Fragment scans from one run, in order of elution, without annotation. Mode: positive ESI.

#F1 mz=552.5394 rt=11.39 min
m/z          Abund
-------------------------
264.2672     100
282.2740     46
265.2667     29
226.9523     28
278.2775     23
197.1947     21
264.3162     19
266.2839     18
158.9585     18
368.1694     18
550.6810     18
216.9285     17
323.1675     17
129.9834     17
249.1483     17
550.3403     17
296.3065     17
170.1031     16
451.8328     16
198.1315     15
200.9523     15
205.0727     15
218.9134     15
223.1715     15
252.2664     15
273.1584     15
201.2202     15
311.2970     15
549.4075     14
387.2910     14
550.6143     14
270.2831     13
203.0810     13
509.2913     13
253.2645     13
145.0150     12

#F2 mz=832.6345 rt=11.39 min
m/z          Abund
-------------------------
832.6238     100
430.9115     52
362.9221     44
226.9497     42
829.5458     31
558.8510     28
178.0274     27
240.0777     26
184.0791     25
509.3047     25
200.1523     24
556.8451     23
773.5170     22
158.9660     22
567.8156     22
700.4515     22
157.1007     21
828.2885     21
362.9601     21
638.8687     21
485.3106     20
495.3167     20
227.1108     19
770.5233     19
258.0834     18
646.4742     18
705.1866     18
768.4803     18
263.1792     18
332.3168     18
446.2021     18
701.4152     18
763.6469     18
767.6479     18
799.8359     18
730.4497     17

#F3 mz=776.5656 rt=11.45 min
m/z          Abund
-------------------------
385.2728     100
386.2804     21
392.2943     21
774.5264     20
385.3496     18
434.8843     18
147.1173     17
209.1312     17
307.2986     17
221.1435     16
289.1310     15
705.5925     15
742.4963     15
177.1604     15
618.5658     15
136.1164     15
322.1275     15
109.1019     14
164.0080     14
637.5062     14
744.7526     14
158.9590     14
174.9437     14
201.1607     14
119.0064     14
197.0828     14
226.9566     14
735.5438     14
95.0868      13
135.1135     13
330.3071     13
379.9086     13
737.5455     13
774.8744     13
229.1594     13
381.2939     13

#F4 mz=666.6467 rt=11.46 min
m/z          Abund
-------------------------
226.9484     100
311.2946     58
552.3248     54
430.9139     47
565.3484     44
158.9651     43
195.1803     43
558.2581     42
301.1685     37
388.1991     37
193.0051     34
319.2176     34
664.5530     34
475.2239     33
368.3827     31
406.8961     31
599.5262     31
296.3042     30
461.1130     30
646.6536     30
228.9547     29
327.0546     29
409.2909     28
548.4795     28
263.2014     28
279.2834     28
608.4077     28
663.5847     28
364.9398     27
383.3823     27
596.2872     27
259.9076     26
428.2527     26
457.6940     26
583.5485     26
391.2461     25

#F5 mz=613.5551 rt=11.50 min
m/z          Abund
-------------------------
312.3240     100
577.5209     40
188.0447     37
155.0682     37
478.1561     35
610.3679     34
226.9466     32
313.2661     31
611.4249     31
138.1313     31
576.3744     30
107.9646     29
270.9802     29
271.0523     29
315.2400     29
611.3372     28
296.0138     27
317.1888     27
514.3989     27
611.3016     27
329.2350     25
208.8901     24
273.0732     23
580.5218     23
234.2095     23
240.2444     23
326.0597     23
395.2028     23
610.4859     23
464.4856     21
579.5255     21
585.0737     21
227.9541     21
222.1300     19
602.2382     19
291.1507     19

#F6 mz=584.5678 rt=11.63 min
m/z          Abund
-------------------------
311.2917     100
226.9498     96
242.9338     36
284.2651     35
239.0896     32
582.3729     31
311.0550     31
334.2159     31
91.8966      30
362.9104     28
428.4180     27
140.9577     27
158.9635     27
242.7943     27
243.9268     27
284.2886     27
449.1607     27
501.2352     27
312.2988     26
266.2827     25
581.3221     25
582.5745     24
263.1277     22
283.2600     22
313.3358     22
339.3332     22
536.3303     22
333.2748     21
301.2311     20
325.0332     20
453.1657     20
300.1171     20
367.3266     20
474.5052     18
581.2080     18
417.2528     16

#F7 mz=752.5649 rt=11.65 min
m/z          Abund
-------------------------
619.5301     100
709.5110     59
365.3064     53
158.9628     46
620.5378     41
162.0351     30
265.2484     29
362.9256     29
545.2153     29
612.5534     28
604.8180     27
565.3872     25
696.5148     25
164.0054     25
213.1603     24
465.2445     24
481.2227     24
750.5854     24
550.0001     23
620.5918     23
336.9304     23
424.8767     23
574.4753     23
226.9483     22
427.2497     22
613.5239     22
749.6094     22
750.6457     22
615.5481     21
695.4653     21
248.1605     21
307.2977     21
389.3009     21
683.5004     21
543.5540     20
611.5674     20

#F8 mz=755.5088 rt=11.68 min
m/z          Abund
-------------------------
226.9512     100
755.5023     41
294.9332     39
158.9646     33
367.3214     29
752.5470     28
437.0860     25
686.4260     25
620.5215     24
616.5994     24
619.5358     23
249.1766     22
427.2454     22
389.2663     21
367.3493     20
752.4756     20
753.5017     20
127.1140     20
685.4272     19
753.5688     19
351.0060     18
620.5638     18
619.6356     18
655.5817     18
709.5367     18
486.4023     17
602.8432     17
753.3434     17
279.9789     16
365.3200     16
392.3056     16
638.5378     16
408.7167     16
434.8896     16
612.5316     16
719.2848     16

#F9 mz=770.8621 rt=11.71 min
m/z          Abund
-------------------------
226.9513     100
362.9246     68
430.9121     61
294.9358     22
158.9612     18
431.9220     16
363.9301     14
227.9453     13
214.9386     12
767.7194     12
363.0208     11
121.0989     9
636.8856     9
767.6740     8
184.0688     8
325.6650     8
628.5456     8
143.0864     8
541.5347     8
765.2595     8
182.0736     7
724.5766     7
768.5994     7
362.9785     7
702.6285     7
392.2826     7
498.8922     7
705.5259     7
200.0458     7
461.1997     7
499.9319     6
767.5720     6
366.3100     6
576.0216     6
228.9463     6
428.1922     6

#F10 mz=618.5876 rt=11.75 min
m/z          Abund
-------------------------
311.2938     100
338.3407     89
312.3253     43
618.5849     30
339.3509     22
615.4993     20
331.1870     15
434.4169     15
356.3449     14
102.0908     14
329.2425     13
128.9573     13
303.9509     13
342.2637     13
615.4017     13
459.3775     12
616.5347     12
615.5684     12
616.5621     12
226.9530     12
312.2871     12
363.2860     12
230.9217     12
478.2695     11
604.5740     11
609.1111     11
570.0795     10
135.0006     10
411.8874     10
314.3263     9
404.0297     9
608.3161     9
569.3057     9
597.0030     9
605.6161     9
313.2728     9

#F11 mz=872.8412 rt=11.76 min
m/z          Abund
-------------------------
226.9467     100
362.9255     69
498.9041     50
869.5811     50
430.9146     43
277.1471     37
702.8683     37
617.3715     34
670.1801     34
676.8704     32
379.9166     31
415.1667     30
647.1497     30
737.8594     30
361.3128     29
601.2469     29
644.5920     28
294.9399     27
221.1555     27
499.9002     27
568.8964     27
686.4355     26
681.5096     25
651.8791     24
310.9144     24
444.3300     24
582.6171     24
664.8159     24
735.8347     24
605.3947     23
671.5613     23
803.5861     23
838.8253     23
735.5002     22
802.5997     22
154.0962     22

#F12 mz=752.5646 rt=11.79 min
m/z          Abund
-------------------------
226.9528     100
365.3049     79
709.5154     57
158.9660     50
299.1876     48
685.4934     47
161.1300     46
182.0009     45
362.9172     45
434.8975     45
130.0845     43
238.9512     43
255.9758     43
689.5384     43
711.4650     42
513.3528     41
531.9634     41
124.1203     40
293.2416     40
683.6408     40
685.4361     40
749.5137     40
125.1328     39
683.9424     38
164.0053     37
712.3619     37
445.2575     36
589.5619     36
593.8331     36
692.5154     36
710.5144     36
142.9530     35
612.5121     35
314.0615     34
366.9074     34
406.9370     34

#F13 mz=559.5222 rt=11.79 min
m/z          Abund
-------------------------
559.5167     100
226.9456     58
159.0363     25
353.1109     24
196.0820     21
354.1249     21
161.1098     21
158.9600     20
283.0491     20
207.0629     19
227.9540     18
281.3185     18
357.0687     17
476.3440     17
221.1143     17
298.9193     16
287.1159     16
388.1606     16
123.1406     15
140.9671     15
284.2618     15
311.2946     15
354.8885     15
557.4371     14
387.9020     14
556.5447     14
212.0988     13
349.1602     13
398.8567     13
303.1985     13
368.9026     13
556.8641     13
557.5449     13
557.3383     13
415.0862     12
513.2491     12

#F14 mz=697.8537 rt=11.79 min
m/z          Abund
-------------------------
226.9481     100
430.9117     77
362.9250     59
498.8998     36
695.5884     22
158.9717     19
516.3268     19
363.2819     18
193.0773     17
298.0018     16
371.0604     15
432.9088     15
149.1323     14
427.3154     14
587.5393     14
694.5482     13
239.1450     13
383.9712     13
587.8913     13
498.0031     13
557.9677     13
382.3633     12
417.2773     12
422.8812     12
695.6340     12
347.1747     12
411.2455     12
573.3984     12
640.3328     12
123.1141     12
627.4034     12
694.4429     12
253.1040     11
559.5245     11
563.4875     11
597.3864     11

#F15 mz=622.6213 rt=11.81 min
m/z          Abund
-------------------------
622.6143     100
338.3412     45
311.2933     40
312.2940     15
339.3443     11
312.3232     4
620.5909     4
109.1022     4
216.9200     4
356.3537     4
430.9182     4
619.4088     4
218.9208     3
238.1056     3
313.3286     3
550.4018     3
261.1925     3
158.9682     3
312.1824     3
356.4255     3
316.1838     3
563.2096     3
620.3942     3
406.8892     3
440.2275     3
248.1012     3
339.2310     3
439.1353     3
578.4730     3
223.0144     3
349.1532     3
562.3084     3
289.2874     2
336.3213     2
620.9541     2
75.8839      2

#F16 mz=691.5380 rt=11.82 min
m/z          Abund
-------------------------
226.9495     100
216.9208     95
158.9646     80
325.2714     77
354.8925     70
364.2002     61
422.8870     54
362.9181     54
502.8915     49
233.1850     47
503.8887     45
233.2245     44
547.4799     44
276.9358     43
336.9344     43
261.2600     42
611.4352     42
420.8852     41
267.2836     40
416.2544     39
430.9458     39
137.1304     38
438.4474     38
689.5842     38
319.1616     37
364.2585     37
406.2716     37
234.2371     36
632.8061     36
688.4725     36
558.4946     34
576.5324     34
550.5045     33
162.0454     32
276.1552     32
296.2570     32

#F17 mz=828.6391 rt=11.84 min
m/z          Abund
-------------------------
828.6295     100
430.9051     78
352.8953     75
226.9491     72
421.1013     58
691.5210     50
826.6174     47
227.9512     45
559.5054     45
491.2753     44
769.4630     44
250.0913     43
361.1774     41
381.1530     40
422.8763     40
406.2915     39
768.4537     39
158.9662     38
354.9074     38
347.7348     37
728.8334     37
199.8460     36
569.4621     35
767.4009     35
770.4954     35
240.0164     34
826.5446     34
174.9309     33
500.9061     33
284.9163     31
307.0866     31
491.0946     31
569.5665     31
770.5447     31
205.1926     30
364.4469     30

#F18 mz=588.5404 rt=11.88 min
m/z          Abund
-------------------------
588.5345     100
226.9514     20
313.2998     10
585.5307     9
321.2510     9
438.7809     9
585.5721     9
311.2879     9
312.3004     9
363.9272     8
336.3251     8
529.3389     8
167.0177     8
219.1287     8
357.1595     8
294.9407     7
341.1609     7
283.2638     7
585.5021     7
585.6279     7
285.2725     7
502.4435     7
586.3838     7
331.2813     6
270.9676     6
527.4735     6
421.6856     6
585.5190     6
431.3549     6
586.5259     6
464.3876     5
363.1839     5
585.5555     5
492.8464     5
523.3112     5
437.9106     5

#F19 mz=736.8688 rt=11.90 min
m/z          Abund
-------------------------
226.9499     100
362.9304     71
430.9145     49
566.8935     39
733.4910     39
498.8937     36
734.5175     36
665.4584     35
158.9666     30
405.3023     30
734.6296     30
666.5078     27
437.2990     27
733.5704     26
702.8608     26
600.3467     25
684.8802     25
691.2662     25
700.1426     25
734.5694     25
267.2122     24
625.5874     23
432.9178     23
733.5242     23
533.1622     22
667.4664     22
270.9742     21
560.4850     21
671.5322     21
703.8578     21
635.8823     20
669.4670     20
488.9773     20
727.8411     20
363.2900     19
383.1811     19

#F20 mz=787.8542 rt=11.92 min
m/z          Abund
-------------------------
226.9567     100
447.9273     89
785.6194     83
430.9205     77
184.0761     65
283.1567     63
294.9362     61
557.4802     61
56.9803      59
743.4963     58
152.0542     55
669.5184     54
227.9514     52
608.4833     52
645.5182     52
444.3354     51
559.4825     51
379.9215     49
107.0738     48
187.0426     46
268.9545     46
338.2173     46
465.2367     46
537.1745     46
547.3873     46
717.5430     46
732.5284     46
743.4529     45
784.6218     45
311.9297     42
408.3110     41
562.5164     41
242.9291     40
529.2565     40
691.4702     40
531.4735     39

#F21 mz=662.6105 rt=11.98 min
m/z          Abund
-------------------------
662.6052     100
226.9517     49
597.9208     45
498.9042     40
270.9735     39
502.8842     38
158.9643     37
600.3696     37
242.9244     36
294.9434     36
305.2208     36
570.8718     36
163.1458     35
277.9424     34
306.2607     34
320.8582     34
430.9037     34
615.0740     34
558.8415     33
289.2530     32
349.1674     31
502.2328     30
293.0983     30
434.8723     30
523.4600     30
333.2710     29
179.1783     28
389.1877     28
495.3387     28
362.9253     27
264.2611     26
463.3755     26
133.9878     26
383.2853     25
437.2106     25
593.2222     25

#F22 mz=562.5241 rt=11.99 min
m/z          Abund
-------------------------
226.9501     100
562.5225     23
158.9637     22
92.0778      9
430.3300     8
319.2321     7
189.0550     7
207.0971     6
396.8727     6
204.8449     6
229.0362     6
84.9077      6
203.1830     6
380.9253     6
365.2327     6
491.2305     6
324.2553     6
335.1800     6
331.2299     6
403.8011     6
427.2452     6
400.9206     6
524.3341     5
542.4180     5
559.5140     5
350.2386     5
488.3737     5
294.9412     5
430.3713     5
503.3879     5
135.0766     5
277.1769     5
553.2883     5
560.4218     5
119.0825     4
529.7999     4

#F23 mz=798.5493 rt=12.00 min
m/z          Abund
-------------------------
226.9495     100
798.5387     73
164.0066     64
755.5177     50
796.5260     38
398.0181     36
251.1738     32
391.7379     31
216.9165     31
118.9760     30
430.9033     30
757.5023     30
184.0731     27
352.8935     27
120.9694     27
301.2133     27
458.9840     27
178.9758     26
270.9797     26
734.5775     26
732.4857     26
779.4905     26
657.5325     25
783.6219     25
298.9152     24
515.8830     24
189.1642     24
259.9107     24
487.2222     24
612.9343     24
683.8215     23
666.4830     22
733.5427     22
794.5783     22
733.4943     22
796.7046     22

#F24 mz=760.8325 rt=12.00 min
m/z          Abund
-------------------------
226.9512     100
420.8795     75
184.0712     73
422.8745     72
430.9140     58
352.8955     55
488.8699     45
167.9772     44
483.2265     43
197.0743     38
692.5820     37
401.1392     34
227.9550     34
560.4971     34
695.5006     34
354.8889     33
107.0837     31
387.3099     31
758.5920     31
498.8875     31
218.9205     30
623.5272     30
760.8430     30
261.1724     29
692.5285     29
368.3138     28
501.4123     28
571.8599     28
661.8441     28
173.1305     27
185.0723     27
276.9250     27
362.9254     27
469.9142     27
151.1891     26
216.9253     26

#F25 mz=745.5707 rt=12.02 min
m/z          Abund
-------------------------
226.9526     100
297.1339     58
533.7402     50
270.9774     50
411.3302     50
362.9825     48
470.0101     47
741.6849     47
346.3526     45
417.2448     44
497.1913     42
566.8827     38
158.9561     37
367.3191     37
430.9100     37
441.3045     37
655.4802     37
682.5804     37
742.4636     37
506.9333     36
135.0513     35
178.1602     35
190.0191     35
676.5752     35
743.6482     35
365.3049     34
705.4776     34
364.9253     33
385.2780     33
610.3925     33
392.3255     32
411.2133     32
582.3058     32
601.5696     32
676.6280     32
742.5743     32

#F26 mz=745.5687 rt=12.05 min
m/z          Abund
-------------------------
745.5620     100
365.3059     28
270.9758     23
366.3052     21
406.9459     17
677.5433     16
352.7380     15
165.0853     14
378.2814     13
742.5534     13
430.9069     12
512.3585     12
180.8092     12
366.3827     12
447.8939     12
294.9443     12
268.9612     11
239.0532     11
367.3260     11
97.0640      10
184.0771     10
583.8775     10
680.5204     10
227.9504     10
742.5913     10
364.9222     10
676.5673     10
743.4137     10
338.9750     10
742.4938     10
743.4656     10
613.4589     9
379.2862     9
431.9254     9
477.2571     9
568.9078     9

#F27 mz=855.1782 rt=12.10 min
m/z          Abund
-------------------------
515.8876     100
362.9197     89
362.9430     88
226.9564     81
379.9249     58
651.5730     52
852.7181     48
430.9230     46
311.9306     44
853.1774     44
855.1777     41
244.9262     40
351.1344     40
479.3375     40
583.8911     40
265.9627     39
134.0806     38
294.1360     38
363.9320     38
243.9404     37
798.2994     37
447.9050     36
119.0810     35
344.9194     35
719.4964     35
721.5732     35
743.4334     35
834.6876     35
158.9628     34
366.2389     34
381.1292     34
674.8420     34
341.3235     33
334.9233     32
514.8704     32
584.9030     32

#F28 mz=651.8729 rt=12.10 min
m/z          Abund
-------------------------
158.9629     100
242.9249     95
226.9515     86
321.2520     53
417.3685     46
362.9157     41
243.9453     39
384.1640     39
245.2220     39
649.4126     38
310.9092     37
649.4931     37
325.0670     36
158.9826     35
309.1651     35
648.9407     35
430.9060     34
373.2684     32
229.1187     32
293.2293     32
594.4661     31
638.8568     31
255.2678     30
518.5099     30
537.2728     30
379.9148     29
420.8622     29
365.1929     28
573.6058     28
587.5323     28
634.6259     28
332.9098     27
540.4263     27
437.2004     26
648.5911     26
649.5336     26

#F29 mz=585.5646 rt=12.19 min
m/z          Abund
-------------------------
585.5587     100
311.2904     57
518.4975     38
583.5362     35
242.9270     30
226.9487     28
583.8978     26
243.9487     24
553.3123     24
158.9602     20
429.2460     20
430.9083     20
132.9906     19
312.2978     19
245.1555     19
263.1213     19
582.4547     19
200.9581     18
284.2672     18
362.9181     18
520.5160     18
178.9549     18
453.1786     18
583.8706     18
264.9311     17
519.4906     17
283.2634     16
317.1428     16
519.5610     16
128.9505     16
193.0884     16
301.2105     16
328.9320     15
135.0028     15
583.3046     15
298.9090     14

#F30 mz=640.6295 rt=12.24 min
m/z          Abund
-------------------------
640.6204     100
312.3302     49
226.9492     39
622.6038     26
158.9607     21
247.8217     14
243.9202     14
583.5387     14
223.2128     12
166.0905     12
340.3592     12
475.3018     12
427.0063     11
637.4035     11
242.9148     11
389.7681     11
311.2873     10
578.9545     10
113.0615     10
227.9493     10
447.8920     10
480.3364     10
319.2459     9
504.2310     9
352.8150     9
356.3693     9
339.3326     8
519.4761     8
637.5663     8
312.8812     8
471.3856     8
585.6306     8
638.3249     8
638.6035     8
369.1694     7
445.3825     7

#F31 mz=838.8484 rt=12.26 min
m/z          Abund
-------------------------
430.9145     100
362.9276     83
226.9511     70
498.8912     34
566.8928     18
158.9601     14
294.9360     13
774.5315     12
363.9337     11
499.9069     11
226.9915     10
781.5051     10
431.9158     10
191.0682     9
346.2347     9
770.8624     9
279.0850     9
430.9792     8
770.5125     8
155.8695     8
426.3670     8
634.8696     8
638.8300     8
329.3222     8
437.1868     8
702.5446     8
430.7893     7
432.9135     7
500.9095     7
568.9218     7
228.9495     7
284.2968     7
297.0985     7
727.6838     7
273.1854     7
587.8876     7

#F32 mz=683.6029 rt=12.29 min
m/z          Abund
-------------------------
226.9519     100
290.1955     40
681.5708     39
294.9447     36
158.9615     32
681.6299     32
311.3010     30
410.9325     30
350.2030     29
207.1095     28
619.4253     27
397.1215     26
551.9749     26
319.1980     25
643.5049     25
298.9101     25
329.2398     24
527.5614     24
493.1169     23
565.3657     23
619.5787     23
681.4557     23
434.8923     23
542.4993     23
271.9873     22
620.5148     22
571.2308     21
609.4073     21
279.2650     21
296.2408     21
557.4719     21
614.5392     21
362.3361     20
296.1038     19
634.3248     19
525.4940     18

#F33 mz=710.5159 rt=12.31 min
m/z          Abund
-------------------------
668.4717     100
556.5061     68
707.5619     61
226.9557     51
667.4581     50
557.6176     47
707.5156     46
710.5055     46
158.9613     45
574.5443     42
302.1893     41
436.8634     41
233.2222     40
179.1818     39
367.0156     38
707.6133     38
569.4987     37
153.0494     36
256.2664     36
510.5556     36
557.5176     36
434.8785     35
688.5406     35
242.9193     34
246.1165     34
413.2420     34
563.4662     34
707.4363     34
322.3257     32
447.8947     32
272.2630     32
347.2243     32
369.3894     32
641.5246     32
645.6026     32
164.0130     31

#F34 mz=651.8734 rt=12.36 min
m/z          Abund
-------------------------
226.9481     100
242.9247     44
338.3520     34
339.3185     29
472.9467     29
427.0687     28
243.9406     27
601.6328     27
584.4915     26
252.1713     26
294.9367     26
228.9550     25
370.3595     25
282.1764     24
609.3215     23
649.4495     23
283.2633     22
648.6438     22
226.8742     21
158.9610     20
308.9958     20
377.2080     20
379.9169     20
177.0098     18
227.9539     18
362.9138     18
479.4005     18
649.5711     18
465.2229     17
634.6429     17
599.7609     16
649.4140     16
393.7409     16
275.2565     15
241.0403     15
336.9157     15

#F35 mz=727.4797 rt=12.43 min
m/z          Abund
-------------------------
591.4957     100
592.5017     34
593.5093     13
158.9618     10
685.4387     10
725.4816     9
339.2933     7
725.6906     6
159.9659     5
662.5320     5
289.1521     5
661.5802     5
226.9505     5
449.3426     5
375.2372     5
681.6409     5
452.9885     5
541.8309     5
590.4658     5
586.5569     4
591.6628     4
155.1006     4
328.7231     4
669.4923     4
501.4585     4
515.3969     4
594.5049     4
723.5168     4
227.1922     4
591.4177     4
151.0697     4
158.1248     4
301.1590     4
301.2142     4
442.3710     4
488.2867     4

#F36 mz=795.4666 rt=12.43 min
m/z          Abund
-------------------------
226.9504     100
158.9649     45
149.1349     16
756.5056     10
90.9781      9
118.8962     9
184.0744     9
137.1118     8
164.0091     8
168.8967     8
108.9444     8
277.1411     8
661.5444     8
123.0417     7
635.5510     7
792.6925     7
388.2394     7
185.0756     6
724.5498     6
438.2101     6
377.2433     6
389.1963     6
793.4711     6
187.0371     6
227.9573     6
494.4901     6
498.8874     6
755.5023     6
133.9880     6
624.8311     5
591.5070     5
735.5828     5
759.6685     5
275.2338     5
454.9167     5
522.1558     5

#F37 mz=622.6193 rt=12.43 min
m/z          Abund
-------------------------
622.6133     100
311.2935     72
338.3456     71
226.9495     62
619.3618     54
121.0616     42
177.1186     41
381.2134     39
295.3198     38
459.1815     38
339.3703     36
608.4585     36
339.3426     35
298.9231     34
216.9230     34
226.9823     33
158.9662     32
335.2207     31
298.1842     30
312.2985     30
313.3045     30
449.2709     30
620.7312     30
161.9847     30
619.4385     30
250.2078     29
374.3092     29
218.9225     28
620.7956     28
252.2664     27
619.2653     27
619.3246     27
323.1681     26
362.9298     26
502.2872     26
420.8934     25

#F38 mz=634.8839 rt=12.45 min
m/z          Abund
-------------------------
226.9518     100
158.9644     12
362.9230     10
228.9581     9
294.9401     8
109.1104     7
430.9371     6
485.2977     6
421.1663     6
227.9810     6
90.9723      5
157.1008     5
259.2062     5
283.2600     5
284.2852     5
363.9304     5
221.1113     5
312.3086     5
570.5301     5
394.3767     5
429.3077     5
632.5288     5
267.1565     5
379.2039     5
435.2252     5
463.3330     5
229.7442     4
632.3952     4
431.2220     4
632.5441     4
311.1533     4
350.7974     4
567.4083     4
227.9512     4
465.1458     4
534.4020     4

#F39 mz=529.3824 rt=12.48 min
m/z          Abund
-------------------------
226.9506     100
212.1664     66
527.3804     58
527.4385     58
529.3794     57
140.1463     54
432.8047     50
482.3868     48
235.1323     45
325.0685     44
411.2367     42
465.1794     41
485.3364     41
441.2912     40
461.2454     40
360.2511     38
457.2686     37
438.1423     36
157.1205     35
483.3841     35
462.2968     33
392.2460     32
497.3900     32
521.2322     32
342.2002     31
467.2966     31
403.3213     30
513.3936     29
272.2615     28
417.2075     27
441.3204     27
342.2602     26
332.3164     25
329.2380     22
465.1451     20
461.4163     17

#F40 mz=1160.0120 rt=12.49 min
m/z          Abund
-------------------------
591.4930     100
592.5005     51
226.9511     16
430.9108     12
593.5018     12
423.1761     9
591.5906     8
551.8849     8
434.7887     8
439.1168     8
659.4974     8
743.8080     7
755.4944     7
820.8795     7
260.1320     7
420.8798     7
279.1071     6
566.8795     6
759.5473     6
789.8701     6
498.9116     6
760.8738     6
362.3983     6
453.8933     6
488.8830     6
502.3925     6
532.6321     6
741.3690     6
770.8403     6
363.9334     5
431.9111     5
573.8306     5
599.1558     5
605.2667     5
362.9286     5
294.9327     5

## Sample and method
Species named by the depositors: Bryozoan and Tunicates
Instrument: maXis
Preparation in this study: Invertebrate extracts analysed by UPLC-MS/MS on a maXis instrument.
Study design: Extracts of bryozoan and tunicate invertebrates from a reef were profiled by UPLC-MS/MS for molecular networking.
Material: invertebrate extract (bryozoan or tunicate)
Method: UPLC-MS/MS, maXis
Title: Moorea Reef Invertebrate Interactions UPLC MS/MS
Accession: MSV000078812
